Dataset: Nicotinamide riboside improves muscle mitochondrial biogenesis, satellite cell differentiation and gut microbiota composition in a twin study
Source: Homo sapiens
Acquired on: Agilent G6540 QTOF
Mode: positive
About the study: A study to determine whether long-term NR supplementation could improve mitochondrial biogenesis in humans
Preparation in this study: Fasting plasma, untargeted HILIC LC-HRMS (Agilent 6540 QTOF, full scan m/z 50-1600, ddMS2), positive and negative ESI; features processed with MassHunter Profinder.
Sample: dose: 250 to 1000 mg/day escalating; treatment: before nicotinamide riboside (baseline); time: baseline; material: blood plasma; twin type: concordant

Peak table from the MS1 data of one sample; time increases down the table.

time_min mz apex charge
12.06 240.198 5.7e2 -
12.06 392.291 4.2e2 -
12.07 139.049 8.3e2 -
12.07 136.051 7.4e2 -
12.07 226.118 4.4e2 -
12.07 228.229 4.2e2 -
12.07 138.098 3.9e2 -
12.08 209.162 6.2e2 -
12.08 429.340 6.1e2 -
12.08 182.137 4.3e2 -
12.08 238.187 3.6e2 -
12.09 223.989 5.6e2 -
12.09 147.054 4.9e2 -
12.09 279.158 4.9e2 -
12.09 128.106 4.5e2 -
12.09 267.204 4.1e2 -
12.09 711.209 3.9e2 -
12.09 149.070 3.8e2 -
12.10 300.204 8.2e2 -
12.10 369.350 7.4e2 -
12.11 138.102 6.1e2 -
12.11 272.259 4.8e2 -
12.11 147.090 4.7e2 -
12.11 484.399 4.4e2 -
12.11 426.367 3.9e2 -
12.11 294.249 3.8e2 -
12.11 294.206 3.6e2 -
12.12 112.039 5.9e2 -
12.12 225.197 4.6e2 -
12.12 183.103 4.3e2 -
12.13 213.198 9.3e2 -
12.13 309.300 8.2e2 -
12.13 572.454 4.0e2 -
12.14 169.087 5.9e2 -
12.14 171.103 4.4e2 -
12.14 421.352 4.3e2 -
12.14 211.169 4.1e2 -
12.14 344.228 4.0e2 -
12.14 126.055 3.7e2 -
12.15 227.210 6.3e2 -
12.15 422.353 5.1e2 -
12.15 408.332 5.1e2 -
12.15 197.130 5.1e2 -
12.15 167.117 4.4e2 -
12.15 786.205 3.7e2 -
12.16 240.196 5.1e2 -
12.16 306.282 4.0e2 -
12.16 470.394 3.7e2 -
12.17 351.332 9.3e2 -
12.17 235.133 5.7e2 -
12.17 202.181 5.4e2 -
12.17 366.317 5.1e2 -
12.17 167.154 4.9e2 -
12.17 174.127 3.7e2 -
12.18 214.181 7.7e2 -
12.18 277.202 5.9e2 -
12.18 256.266 4.3e2 -
12.19 169.132 6.5e2 -
12.19 211.146 5.8e2 -
12.19 601.468 4.9e2 -
12.19 251.185 4.2e2 -
12.19 680.512 4.0e2 -
12.19 223.179 3.7e2 -
12.20 347.314 7.3e2 -
12.20 225.158 5.1e2 -
12.20 400.304 4.5e2 -
12.20 508.543 3.6e2 -
12.21 356.076 5.3e2 -
12.21 142.096 4.3e2 -
12.21 182.136 3.6e2 -
12.22 212.174 7.4e2 -
12.22 251.157 5.2e2 -
12.22 312.157 5.1e2 -
12.22 218.078 4.4e2 -
12.22 419.313 4.2e2 -
12.22 133.084 4.1e2 -
12.22 229.119 3.9e2 -
12.23 716.549 4.6e2 -
12.23 406.201 4.0e2 -
12.23 349.294 3.6e2 -
12.24 234.223 9.6e2 -
12.24 256.174 7.2e2 -
12.24 440.381 6.5e2 -
12.24 453.347 4.9e2 -
12.24 147.056 4.7e2 -
12.24 629.503 4.4e2 -
12.24 125.069 3.9e2 -
12.24 207.155 3.7e2 -
12.25 319.286 6.0e2 -
12.25 344.229 4.9e2 -
12.25 367.376 4.6e2 -
12.25 380.301 4.2e2 -
12.25 272.255 4.0e2 -
12.26 283.174 7.2e2 -
12.26 74.096 4.8e2 -
12.26 422.349 4.4e2 -
12.26 135.056 3.6e2 -
12.27 107.071 4.7e2 -
12.27 498.408 4.5e2 -
12.27 197.128 4.5e2 -
